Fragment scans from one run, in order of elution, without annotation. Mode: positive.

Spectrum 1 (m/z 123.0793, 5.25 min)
55.5288 7
63.4453 5
65.6386 6
71.4777 6
82.0532 25
83.0610 100
83.0861 8
85.4610 6
92.7665 6
98.6365 6
107.7775 6

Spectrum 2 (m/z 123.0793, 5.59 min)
55.0680 4
71.8935 4
82.0532 23
83.0610 100

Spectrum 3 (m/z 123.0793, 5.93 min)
66.0800 4
82.0531 16
83.0610 100
91.8875 9
100.9121 4

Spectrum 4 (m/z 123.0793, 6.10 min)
57.2659 4
61.2058 3
62.2771 3
66.8402 3
76.7548 3
77.5229 3
79.1449 4
82.0532 17
83.0610 100
97.3778 3
101.8994 4
108.7600 3
114.7901 4
119.4436 4

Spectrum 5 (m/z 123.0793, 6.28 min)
81.0106 3
82.0532 19
83.0610 100
86.8908 3
100.0522 3

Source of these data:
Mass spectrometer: Q Exactive
Study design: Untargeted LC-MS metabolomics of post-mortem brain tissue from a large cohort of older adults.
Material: standard mix
Run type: standard
Dataset: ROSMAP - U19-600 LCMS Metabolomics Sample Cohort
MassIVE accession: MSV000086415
